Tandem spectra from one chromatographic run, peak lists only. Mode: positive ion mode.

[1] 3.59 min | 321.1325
123.0844 <47>, 143.0728 <63>, 151.0413 <45>, 154.0504 <37>, 191.0709 <34>, 194.0383 <39>, 196.0624 <63>, 197.0776 <51>, 197.1255 <39>, 199.1023 <35>, 210.0796 <46>, 231.0246 <57>, 249.0867 <37>, 261.1185 <34>, 273.1436 <51>, 319.1374 <70>, 319.1725 <37>, 321.1286 <1000>

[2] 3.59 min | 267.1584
95.0467 <56>, 123.0432 <131>, 141.0992 <55>, 161.0970 <57>, 167.1016 <51>, 183.0953 <51>, 207.1794 <89>, 209.0278 <49>, 240.1085 <77>, 249.1389 <138>, 250.1309 <52>, 251.1001 <60>, 251.2048 <54>, 255.1289 <81>, 261.0968 <63>, 264.0807 <59>, 265.1515 <98>, 267.1558 <1000>

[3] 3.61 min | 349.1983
97.1033 <47>, 105.0338 <38>, 109.0665 <35>, 125.0951 <41>, 179.1012 <36>, 181.0519 <87>, 181.0816 <52>, 187.1153 <31>, 196.1384 <40>, 197.0127 <35>, 205.0495 <43>, 227.1307 <48>, 245.0793 <31>, 249.0917 <38>, 261.0856 <39>, 313.1731 <38>, 319.0716 <35>, 349.2009 <1000>

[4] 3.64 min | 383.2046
99.0435 <265>, 102.0536 <223>, 123.0457 <584>, 144.0671 <215>, 149.0582 <385>, 153.0915 <215>, 157.0745 <373>, 167.0702 <600>, 173.1268 <231>, 183.0966 <227>, 190.0531 <215>, 237.0217 <496>, 251.2441 <261>, 261.1611 <289>, 380.0007 <215>, 381.1198 <377>, 381.1953 <873>, 383.2061 <1000>

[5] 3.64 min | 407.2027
164.0849 <107>, 167.0723 <118>, 183.0329 <104>, 201.0390 <104>, 234.0369 <102>, 234.1395 <104>, 251.1243 <375>, 285.9935 <116>, 291.1665 <133>, 317.1747 <102>, 335.1747 <118>, 339.2242 <115>, 373.2557 <105>, 389.2034 <165>, 405.1595 <141>, 405.2163 <170>, 405.2466 <153>, 407.2040 <1000>

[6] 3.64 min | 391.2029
167.0520 <89>, 167.0745 <147>, 169.0950 <122>, 171.1385 <101>, 183.0980 <97>, 185.1078 <89>, 213.1002 <114>, 233.0762 <322>, 253.0425 <107>, 275.1003 <89>, 326.0514 <90>, 357.1919 <102>, 372.2111 <95>, 373.1994 <191>, 389.1649 <251>, 389.1965 <101>, 389.2511 <268>, 391.2063 <1000>

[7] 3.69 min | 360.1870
95.0485 <54>, 96.0487 <76>, 143.1032 <56>, 159.1159 <59>, 163.0765 <1000>, 164.0791 <77>, 167.0980 <56>, 168.1348 <59>, 174.9902 <69>, 179.0789 <118>, 187.1183 <69>, 209.0747 <57>, 275.1155 <59>, 287.0677 <101>, 297.1290 <73>, 301.1145 <75>, 320.2439 <63>, 358.2009 <65>

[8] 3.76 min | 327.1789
125.0629 <92>, 125.0940 <89>, 127.0765 <131>, 130.0834 <90>, 166.0948 <90>, 167.1068 <108>, 189.1079 <75>, 209.1191 <75>, 209.1527 <167>, 251.1326 <82>, 269.1364 <112>, 273.0907 <79>, 273.1839 <119>, 291.0575 <75>, 291.1591 <95>, 307.2325 <89>, 325.1692 <230>, 327.1789 <1000>

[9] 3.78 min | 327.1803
118.0777 <79>, 121.0894 <74>, 127.0768 <79>, 137.0794 <86>, 153.0952 <139>, 183.0786 <76>, 185.1118 <85>, 236.1057 <75>, 265.1766 <76>, 266.0918 <79>, 273.1556 <75>, 286.0536 <94>, 291.2011 <96>, 292.1890 <101>, 325.1169 <119>, 325.1707 <141>, 325.2031 <104>, 327.1797 <1000>

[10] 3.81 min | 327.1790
99.0435 <217>, 103.0438 <194>, 159.1168 <214>, 163.1071 <234>, 179.0515 <227>, 183.1013 <197>, 189.1316 <191>, 192.1393 <197>, 197.0634 <201>, 206.1956 <224>, 257.1424 <191>, 265.1077 <273>, 265.1283 <322>, 283.1733 <191>, 285.2741 <240>, 311.1515 <316>, 325.0583 <211>, 327.1754 <1000>

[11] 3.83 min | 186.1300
116.0491 <204>, 163.0711 <244>, 163.1199 <1000>, 167.0772 <642>, 181.1253 <208>, 181.9566 <308>, 186.1296 <787>

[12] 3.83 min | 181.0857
95.0495 <110>, 101.0942 <89>, 105.0293 <155>, 106.0370 <83>, 107.0735 <83>, 135.0801 <101>, 148.0520 <83>, 156.1429 <79>, 159.9724 <81>, 162.9366 <83>, 163.0810 <207>, 163.1329 <242>, 181.0892 <1000>

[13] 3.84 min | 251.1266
105.0278 <238>, 111.1207 <185>, 123.0814 <221>, 189.0952 <131>, 190.0904 <151>, 210.1238 <117>, 217.1144 <117>, 225.2141 <148>, 228.0627 <178>, 235.2839 <47>, 237.0785 <87>, 247.0916 <154>, 251.1272 <1000>

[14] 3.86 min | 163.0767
105.0390 <140>, 107.0691 <251>, 109.0957 <43>, 128.9786 <78>, 163.0803 <1000>

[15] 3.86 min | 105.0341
104.0693 <156>, 105.0332 <1000>, 105.0596 <107>, 105.0698 <159>

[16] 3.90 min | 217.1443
105.0287 <160>, 109.1020 <132>, 135.1153 <262>, 153.1090 <127>, 153.1313 <157>, 161.1354 <78>, 167.0854 <110>, 183.1326 <107>, 199.0916 <33>, 199.1371 <180>, 217.1464 <1000>

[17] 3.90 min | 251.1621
115.9600 <57>, 119.0746 <92>, 141.0988 <96>, 163.0248 <64>, 163.0734 <91>, 171.0806 <92>, 179.0721 <98>, 189.1735 <84>, 191.1807 <113>, 192.1065 <106>, 207.0477 <75>, 222.1535 <87>, 233.1039 <87>, 235.1701 <96>, 251.1594 <1000>

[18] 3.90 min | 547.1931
233.0726 <110>, 335.1571 <48>, 335.1841 <47>, 337.1055 <1000>, 338.1124 <218>, 339.1164 <32>

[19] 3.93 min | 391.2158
171.1060 <174>, 175.0995 <152>, 189.1127 <155>, 203.1320 <320>, 217.1390 <205>, 227.0755 <153>, 227.1303 <198>, 231.1226 <223>, 233.0739 <112>, 245.1354 <514>, 283.1502 <153>, 355.1979 <226>, 356.2155 <197>, 373.1575 <117>, 373.2189 <1000>, 374.2059 <238>, 389.1662 <189>, 389.1927 <233>

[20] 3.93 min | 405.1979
95.0532 <517>, 131.0867 <745>, 151.0760 <701>, 163.1147 <526>, 179.1009 <570>, 181.0735 <526>, 209.1190 <535>, 210.1209 <649>, 211.1330 <640>, 233.0813 <894>, 243.1219 <684>, 261.1357 <675>, 269.1456 <623>, 290.1095 <614>, 333.2164 <509>, 336.2168 <587>, 373.2082 <640>, 403.1560 <1000>

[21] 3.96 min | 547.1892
183.1100 <72>, 199.1148 <86>, 227.1272 <76>, 227.1475 <72>, 233.0725 <122>, 261.0187 <67>, 261.0450 <71>, 261.0893 <143>, 261.1096 <188>, 262.1119 <76>, 307.1490 <243>, 309.1484 <130>, 310.1721 <68>, 311.1324 <113>, 335.1928 <156>, 337.1050 <1000>, 338.1075 <277>, 493.3030 <66>

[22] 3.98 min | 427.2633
153.0941 <29>, 167.0714 <35>, 177.0299 <37>, 192.0701 <29>, 209.1035 <31>, 228.1664 <30>, 229.0336 <30>, 231.0933 <51>, 233.1145 <41>, 253.1640 <50>, 303.0814 <30>, 354.2285 <34>, 365.1994 <41>, 386.1993 <39>, 409.2344 <31>, 425.2098 <46>, 425.2482 <62>, 427.2662 <1000>

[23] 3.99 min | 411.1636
101.0566 <47>, 139.0797 <46>, 149.1007 <158>, 188.1018 <45>, 209.1229 <128>, 237.1007 <85>, 239.1704 <50>, 251.1554 <55>, 257.0415 <56>, 291.1249 <182>, 351.1229 <63>, 351.1517 <152>, 409.1318 <78>, 409.1683 <67>, 409.2157 <90>, 409.2556 <95>, 409.2976 <53>, 411.1622 <1000>

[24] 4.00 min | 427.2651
125.1055 <67>, 141.0941 <93>, 149.0973 <66>, 165.0861 <68>, 170.0986 <73>, 171.1221 <102>, 215.1275 <76>, 227.1116 <92>, 233.0842 <118>, 237.1075 <144>, 261.1042 <72>, 268.1655 <73>, 291.1914 <72>, 341.2202 <68>, 412.1021 <93>, 425.2003 <66>, 425.2341 <171>, 427.2632 <1000>

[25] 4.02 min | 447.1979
109.1033 <107>, 111.0871 <102>, 141.1493 <87>, 163.0743 <259>, 195.0823 <94>, 212.1014 <100>, 232.1611 <248>, 233.0093 <111>, 233.0824 <1000>, 234.0747 <261>, 235.0872 <119>, 235.1049 <92>, 237.0969 <151>, 245.0750 <145>, 254.2113 <91>, 389.2372 <89>, 393.2361 <87>, 445.2276 <144>

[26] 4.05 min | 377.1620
105.0348 <383>, 106.0244 <75>, 149.0554 <120>, 160.9951 <229>, 163.0782 <86>, 173.0477 <92>, 179.0075 <96>, 191.0516 <174>, 197.0163 <178>, 215.0252 <120>, 249.0831 <67>, 249.1138 <87>, 258.1002 <1000>, 295.0885 <207>, 313.0570 <85>, 313.1014 <196>, 314.0941 <65>, 375.2055 <60>

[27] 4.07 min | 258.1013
105.0323 <759>, 106.0387 <277>, 163.0360 <133>, 163.0756 <682>, 164.0470 <163>, 164.0800 <1000>, 165.0838 <136>, 179.0051 <125>, 191.0518 <172>, 197.0090 <123>, 209.0699 <127>, 210.0827 <184>, 215.0211 <258>, 236.0945 <157>, 238.0815 <112>, 239.1325 <250>, 240.1335 <460>, 258.1007 <390>

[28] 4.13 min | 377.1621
116.0753 <178>, 160.9842 <327>, 163.0657 <178>, 179.0020 <495>, 191.0589 <217>, 192.0360 <203>, 197.0001 <166>, 197.0654 <154>, 209.0695 <259>, 215.0197 <645>, 235.1545 <178>, 258.0938 <1000>, 259.1031 <439>, 277.0727 <299>, 295.0893 <797>, 296.0802 <180>, 375.1731 <399>, 375.2102 <439>

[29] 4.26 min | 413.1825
105.0225 <215>, 115.0438 <394>, 117.0694 <192>, 149.0570 <894>, 158.1034 <197>, 162.1213 <194>, 175.1052 <277>, 193.0860 <479>, 201.0584 <236>, 203.0953 <1000>, 235.1378 <194>, 247.1023 <225>, 273.1292 <223>, 307.1209 <386>, 394.2639 <223>, 397.2194 <355>, 411.1486 <285>, 411.2363 <295>

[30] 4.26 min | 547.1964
133.9649 <34>, 165.1870 <33>, 224.0271 <35>, 231.1263 <40>, 233.0820 <85>, 261.1036 <94>, 307.1441 <42>, 307.1884 <42>, 317.0604 <33>, 323.1860 <44>, 333.1665 <66>, 333.2168 <36>, 335.1772 <40>, 337.0512 <88>, 337.1064 <1000>, 338.0871 <105>, 338.1106 <153>, 545.2134 <38>

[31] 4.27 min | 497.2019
259.0956 <869>, 260.0945 <114>, 261.1091 <1000>, 262.1116 <132>, 317.1288 <38>, 377.1583 <49>, 437.1391 <46>, 437.1796 <77>, 497.2016 <463>

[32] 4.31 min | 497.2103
133.0817 <30>, 259.0502 <36>, 259.0968 <317>, 260.0779 <40>, 261.0241 <34>, 261.1100 <1000>, 262.0659 <33>, 262.1145 <82>, 303.0287 <35>, 337.1028 <44>, 437.1884 <88>

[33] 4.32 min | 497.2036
117.0726 <61>, 211.1255 <69>, 228.1360 <62>, 233.0718 <67>, 235.1124 <61>, 259.0941 <295>, 261.0358 <78>, 261.1125 <1000>, 262.1190 <193>, 307.2328 <62>, 377.1465 <137>, 378.1372 <78>, 437.1794 <110>, 495.1721 <172>, 495.2058 <120>, 495.2278 <149>, 495.2632 <111>, 497.1991 <841>

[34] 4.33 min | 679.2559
95.0497 <44>, 107.0520 <62>, 131.0746 <31>, 133.0706 <33>, 249.1224 <31>, 335.1865 <34>, 337.1075 <424>, 338.1085 <138>, 365.1377 <1000>, 366.1374 <149>, 367.1298 <34>, 471.1758 <57>, 478.2645 <44>, 677.3344 <31>

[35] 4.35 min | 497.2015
95.0494 <82>, 175.1078 <51>, 233.0841 <106>, 259.0983 <140>, 261.0425 <53>, 261.1111 <1000>, 262.1203 <110>, 317.1505 <49>, 337.1053 <89>, 338.1075 <55>, 377.1468 <119>, 377.1824 <72>, 437.1779 <110>, 438.1781 <69>, 457.1908 <46>, 478.2204 <51>, 495.2166 <89>, 497.1985 <869>

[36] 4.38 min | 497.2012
157.1277 <55>, 193.1183 <56>, 223.0749 <56>, 235.1307 <152>, 259.0759 <63>, 261.1056 <1000>, 262.1106 <140>, 279.1847 <57>, 317.1409 <75>, 337.1031 <159>, 355.1865 <66>, 377.1648 <103>, 437.1459 <56>, 437.1840 <253>, 438.1449 <67>, 495.2465 <57>, 495.2766 <108>, 497.1944 <510>

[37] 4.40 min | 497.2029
143.1116 <73>, 175.1155 <97>, 235.1319 <83>, 237.1046 <50>, 259.0924 <85>, 261.1111 <1000>, 262.1114 <57>, 317.1250 <45>, 337.1071 <57>, 377.1388 <84>, 377.1735 <76>, 437.1780 <201>, 439.2077 <49>, 450.1962 <43>, 461.2545 <48>, 495.2441 <67>, 495.2682 <74>, 497.2016 <653>

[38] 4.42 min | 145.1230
103.0713 <96>, 127.0801 <53>, 127.1058 <30>, 145.1202 <1000>

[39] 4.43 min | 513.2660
125.1001 <7>, 163.0676 <7>, 165.1236 <9>, 230.1435 <7>, 233.0812 <15>, 245.1009 <7>, 261.1151 <41>, 269.1112 <9>, 275.0955 <8>, 287.1095 <7>, 313.1736 <7>, 387.2122 <15>, 415.2588 <7>, 441.1903 <21>, 442.2152 <7>, 511.1829 <22>, 511.2495 <133>, 513.2681 <1000>

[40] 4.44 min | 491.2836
111.0478 <414>, 129.0534 <431>, 147.0649 <466>, 201.1113 <1000>, 227.1033 <373>, 227.1223 <480>, 233.1221 <267>, 261.1086 <338>, 262.1136 <404>, 291.1733 <309>, 329.1231 <257>, 329.1633 <671>, 335.1839 <326>, 337.1099 <304>, 347.1683 <451>, 401.2198 <838>, 471.2581 <586>, 489.1981 <471>

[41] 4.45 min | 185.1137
103.0705 <61>, 121.1024 <83>, 126.0935 <89>, 139.0981 <56>, 143.0988 <63>, 145.1308 <47>, 163.1185 <67>, 185.1152 <1000>

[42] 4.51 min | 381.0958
91.0535 <125>, 127.1196 <168>, 163.1046 <136>, 181.0993 <125>, 183.0929 <141>, 223.0883 <127>, 233.0336 <152>, 233.0806 <182>, 234.0711 <130>, 238.1251 <157>, 251.1107 <152>, 273.0944 <159>, 285.0764 <143>, 341.1470 <175>, 364.2155 <191>, 365.2565 <127>, 379.1660 <205>, 381.0983 <1000>

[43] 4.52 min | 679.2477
125.0600 <35>, 212.1298 <33>, 244.1030 <36>, 249.1100 <37>, 261.1081 <37>, 263.1293 <42>, 337.1077 <644>, 337.2056 <38>, 338.0570 <42>, 338.0934 <81>, 339.1055 <55>, 351.2179 <34>, 365.0325 <42>, 365.0949 <234>, 365.1342 <1000>, 366.1391 <371>, 367.1457 <55>, 421.0915 <38>

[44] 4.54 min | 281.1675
109.1041 <101>, 123.0292 <98>, 141.0898 <101>, 156.9337 <85>, 157.1029 <86>, 171.0782 <91>, 177.0970 <80>, 189.1688 <118>, 205.1832 <85>, 207.0894 <104>, 212.0749 <88>, 223.0602 <83>, 225.0878 <115>, 263.1448 <115>, 265.2315 <94>, 275.0681 <85>, 279.1092 <80>, 281.1674 <1000>

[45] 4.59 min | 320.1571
129.0451 <882>, 143.1089 <484>, 155.1143 <678>, 166.0915 <871>, 168.0413 <1000>, 189.0258 <774>, 191.1111 <559>, 197.1184 <957>, 197.1587 <462>, 219.0194 <473>, 261.1153 <678>, 262.1180 <806>, 277.7943 <495>, 280.0862 <559>, 285.0643 <602>, 302.0296 <495>, 303.1623 <484>, 318.1465 <452>

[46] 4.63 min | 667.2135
235.1352 <52>, 337.0583 <97>, 337.0984 <456>, 338.1087 <102>, 348.1894 <37>, 351.1679 <38>, 351.2098 <41>, 353.0182 <37>, 353.0991 <1000>, 353.2155 <45>, 354.1040 <274>, 356.0803 <39>, 369.2142 <50>, 471.1539 <41>, 622.9520 <37>, 632.3504 <42>, 665.3829 <50>, 665.4246 <37>

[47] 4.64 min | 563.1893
201.1304 <282>, 233.1467 <286>, 321.1629 <442>, 325.1650 <387>, 337.1249 <532>, 338.1024 <286>, 351.1823 <543>, 353.0995 <535>, 381.1928 <309>, 388.2196 <260>, 405.0306 <264>, 441.2204 <398>, 449.2613 <271>, 493.2584 <282>, 543.2633 <327>, 561.2077 <435>, 561.2831 <1000>, 561.3498 <550>

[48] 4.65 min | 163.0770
86.9353 <33>, 92.0557 <84>, 105.0344 <327>, 131.9662 <55>, 163.0759 <1000>

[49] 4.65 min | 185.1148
97.0686 <83>, 143.1104 <66>, 145.1074 <99>, 166.0958 <82>, 166.1250 <110>, 181.9521 <115>, 183.1763 <121>, 185.1145 <1000>

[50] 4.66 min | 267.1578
109.1065 <97>, 123.0838 <82>, 138.0309 <86>, 141.1038 <83>, 205.2025 <90>, 229.0712 <67>, 231.0589 <68>, 235.1589 <82>, 244.0592 <80>, 244.9600 <73>, 249.1766 <76>, 251.1589 <124>, 251.2063 <149>, 256.0663 <73>, 262.9830 <106>, 264.9986 <85>, 265.2514 <76>, 267.1552 <1000>

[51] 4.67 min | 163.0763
83.0859 <304>, 105.0349 <934>, 106.0411 <251>, 107.0716 <1000>, 117.0728 <251>, 125.0963 <344>

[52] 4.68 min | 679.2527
209.0889 <32>, 335.1805 <116>, 337.0405 <37>, 337.1070 <596>, 338.1039 <75>, 347.2272 <31>, 349.1849 <56>, 353.1024 <70>, 365.0413 <35>, 365.1353 <1000>, 365.2061 <44>, 366.1404 <272>, 366.1992 <30>, 367.2238 <35>, 369.1355 <32>, 677.3637 <33>

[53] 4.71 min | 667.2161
95.0494 <44>, 169.1013 <52>, 181.0861 <49>, 227.1414 <86>, 309.1486 <42>, 335.1943 <89>, 337.1041 <1000>, 337.1969 <46>, 338.1091 <198>, 351.1718 <48>, 353.1017 <950>, 353.1999 <84>, 354.1075 <237>, 489.1852 <49>, 549.2252 <94>, 550.2437 <57>, 609.2415 <119>, 610.2555 <73>

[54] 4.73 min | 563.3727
233.0769 <49>, 251.1577 <48>, 261.1102 <84>, 273.1596 <33>, 279.1640 <32>, 323.1818 <54>, 337.0999 <81>, 338.0978 <35>, 351.1833 <43>, 351.2076 <35>, 353.0729 <43>, 353.1036 <52>, 361.2467 <35>, 365.1437 <53>, 543.2927 <39>, 561.2642 <62>, 561.3282 <108>, 563.3739 <1000>

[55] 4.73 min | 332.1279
105.0347 <136>, 106.0164 <81>, 121.0286 <81>, 149.0601 <1000>, 150.0607 <131>, 165.0551 <487>, 165.9983 <77>, 166.0539 <86>, 171.0713 <86>, 171.1100 <79>, 179.1193 <96>, 189.1135 <225>, 271.0857 <75>, 294.2139 <94>, 295.2299 <97>, 299.1939 <75>, 312.2662 <94>, 313.2021 <137>

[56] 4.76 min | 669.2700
155.0786 <38>, 169.1006 <57>, 227.1449 <117>, 228.1513 <34>, 287.1490 <59>, 337.1044 <126>, 353.0224 <33>, 353.0958 <45>, 353.2067 <63>, 369.1730 <36>, 371.2225 <35>, 489.2095 <110>, 549.1583 <35>, 549.2001 <55>, 549.2327 <45>, 609.2585 <169>, 610.2455 <46>, 669.2755 <1000>

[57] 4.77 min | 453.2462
179.0755 <368>, 181.0993 <229>, 189.1178 <218>, 198.1803 <236>, 227.1301 <346>, 233.0813 <279>, 253.1341 <196>, 269.1327 <225>, 277.2179 <207>, 307.2604 <196>, 311.1536 <236>, 312.0837 <214>, 421.1810 <211>, 429.1353 <229>, 431.1447 <211>, 451.1410 <221>, 451.2266 <329>, 451.2610 <1000>

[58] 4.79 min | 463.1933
130.0996 <20>, 163.1632 <21>, 179.1175 <19>, 223.0783 <34>, 225.1194 <24>, 233.0784 <38>, 261.1081 <37>, 267.1585 <19>, 279.1318 <24>, 347.1114 <160>, 348.1048 <33>, 361.1554 <18>, 425.2339 <18>, 429.2330 <21>, 429.3215 <18>, 461.1724 <30>, 461.2444 <28>, 463.1909 <1000>

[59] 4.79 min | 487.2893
129.0596 <261>, 165.0900 <396>, 165.1244 <271>, 166.9279 <257>, 171.0646 <261>, 177.1102 <286>, 233.0798 <622>, 255.1149 <268>, 261.0841 <336>, 261.1077 <1000>, 274.0918 <346>, 277.1724 <311>, 283.0890 <271>, 319.1534 <246>, 457.1315 <243>, 466.1243 <243>, 485.1736 <254>, 485.2711 <432>

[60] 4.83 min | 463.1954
163.0399 <51>, 179.1100 <61>, 187.1436 <43>, 217.0647 <37>, 219.1424 <39>, 227.0958 <42>, 233.0740 <45>, 243.0880 <58>, 255.1617 <42>, 261.1144 <59>, 273.1381 <44>, 302.1304 <43>, 421.2663 <40>, 443.2699 <48>, 445.2160 <47>, 461.2840 <50>, 461.3282 <42>, 463.1957 <1000>

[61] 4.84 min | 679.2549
168.0903 <45>, 335.2156 <46>, 336.2223 <68>, 337.1035 <700>, 337.2330 <96>, 338.0848 <53>, 338.1100 <53>, 347.1256 <48>, 352.2183 <51>, 365.0621 <81>, 365.1375 <1000>, 365.1863 <89>, 366.1410 <165>, 381.1912 <84>, 435.1494 <55>, 435.2255 <61>, 447.2675 <44>, 677.3736 <66>

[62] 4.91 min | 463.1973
107.0631 <254>, 107.0772 <196>, 127.0792 <250>, 136.9128 <214>, 139.0109 <232>, 181.0922 <355>, 211.0885 <207>, 235.1613 <257>, 261.1104 <511>, 273.1832 <239>, 300.1375 <257>, 303.1204 <196>, 305.1271 <261>, 310.1942 <217>, 461.1665 <272>, 461.1830 <370>, 461.2611 <486>, 463.2006 <1000>

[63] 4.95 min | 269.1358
95.0861 <96>, 101.0532 <59>, 106.0335 <81>, 120.0870 <69>, 139.1100 <80>, 155.1052 <75>, 157.0832 <73>, 162.0984 <57>, 163.0536 <104>, 165.1268 <56>, 167.0976 <69>, 197.1470 <67>, 205.1885 <72>, 229.2117 <69>, 235.1444 <65>, 252.2005 <82>, 267.1573 <184>, 269.1327 <1000>

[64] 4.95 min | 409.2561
105.0688 <86>, 134.0373 <100>, 143.1020 <96>, 147.1212 <160>, 149.0623 <96>, 163.0906 <83>, 167.0196 <102>, 206.1927 <104>, 241.0826 <88>, 247.0777 <84>, 257.0434 <147>, 303.1884 <105>, 310.1816 <99>, 327.1863 <115>, 375.3088 <86>, 394.2567 <94>, 407.2318 <157>, 409.2502 <1000>

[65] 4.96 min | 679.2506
335.2208 <34>, 337.0409 <81>, 337.1051 <558>, 338.0838 <69>, 338.1234 <62>, 351.2243 <39>, 363.1992 <47>, 365.1353 <1000>, 366.0755 <44>, 366.1374 <215>, 497.2612 <31>, 677.2880 <41>, 677.3593 <44>

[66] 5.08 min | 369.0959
105.0358 <34>, 149.0611 <138>, 209.1217 <36>, 217.0465 <1000>, 218.0553 <100>, 258.0681 <34>, 351.0795 <42>, 367.1358 <45>, 367.2180 <81>, 369.0958 <979>

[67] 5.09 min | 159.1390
89.0583 <1000>, 98.0611 <622>, 103.0788 <694>, 112.1460 <184>, 141.0581 <439>

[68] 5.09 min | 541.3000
140.1809 <58>, 225.1561 <58>, 246.1660 <53>, 250.1461 <53>, 261.1068 <88>, 301.1540 <68>, 303.0728 <54>, 303.1157 <57>, 345.0413 <54>, 351.9470 <65>, 369.1619 <63>, 469.2467 <63>, 527.3094 <53>, 539.2032 <85>, 539.2714 <138>, 539.3372 <88>, 539.3860 <79>, 541.2953 <1000>

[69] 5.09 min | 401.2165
111.0402 <288>, 122.1142 <212>, 127.1107 <205>, 129.0526 <216>, 134.9630 <216>, 147.0711 <662>, 179.1072 <342>, 183.1049 <245>, 187.1540 <201>, 201.1094 <1000>, 219.1198 <277>, 232.0886 <205>, 291.1881 <209>, 299.2704 <223>, 307.1422 <212>, 330.1693 <205>, 399.2424 <259>, 399.3027 <360>

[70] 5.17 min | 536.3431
96.0419 <248>, 130.0894 <233>, 163.0697 <313>, 180.1321 <225>, 207.1041 <221>, 215.1295 <260>, 221.1309 <244>, 261.0986 <271>, 337.1043 <1000>, 376.2138 <240>, 401.1309 <240>, 501.3314 <370>, 519.3347 <336>, 533.3113 <309>, 533.3972 <233>, 534.2122 <267>, 534.3035 <321>, 536.3390 <481>

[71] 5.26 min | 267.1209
123.0853 <203>, 157.0160 <133>, 168.0967 <121>, 177.1333 <182>, 203.1522 <109>, 215.0310 <145>, 231.1497 <151>, 232.1545 <170>, 235.1386 <148>, 249.1246 <236>, 252.0756 <91>, 265.1895 <136>, 265.2529 <124>, 267.1233 <1000>

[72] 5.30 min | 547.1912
129.0969 <47>, 148.0599 <36>, 201.1298 <40>, 233.0767 <229>, 234.0778 <65>, 261.1080 <37>, 291.2052 <40>, 303.1157 <37>, 304.1564 <35>, 335.2197 <116>, 337.1054 <1000>, 338.1093 <165>, 339.1130 <54>, 365.1317 <40>, 399.0943 <36>, 545.2530 <40>, 545.2992 <65>, 545.3613 <52>

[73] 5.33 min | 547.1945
233.0783 <250>, 261.1065 <45>, 298.1250 <31>, 322.2531 <32>, 334.1859 <41>, 335.2135 <141>, 337.1033 <1000>, 338.1002 <138>, 375.1827 <37>, 510.3123 <32>, 545.3418 <73>

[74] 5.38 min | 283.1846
85.0556 <764>, 85.0972 <972>, 97.0608 <819>, 103.0385 <903>, 111.0827 <722>, 113.1345 <875>, 133.1076 <847>, 163.1572 <764>, 181.1605 <805>, 195.0916 <1000>, 195.1626 <750>, 195.1784 <722>, 247.2546 <903>, 253.1332 <875>, 265.2471 <972>, 267.1845 <819>, 281.2114 <750>, 281.2503 <819>

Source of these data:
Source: Homo sapiens
Acquired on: maXis
Preparation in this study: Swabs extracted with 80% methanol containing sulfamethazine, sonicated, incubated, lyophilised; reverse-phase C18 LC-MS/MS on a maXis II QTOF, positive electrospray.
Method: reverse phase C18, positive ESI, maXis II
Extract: 80% methanol
Material: skin swab
Clinical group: deceased
Treatment: decomposition of donor body outdoors
Data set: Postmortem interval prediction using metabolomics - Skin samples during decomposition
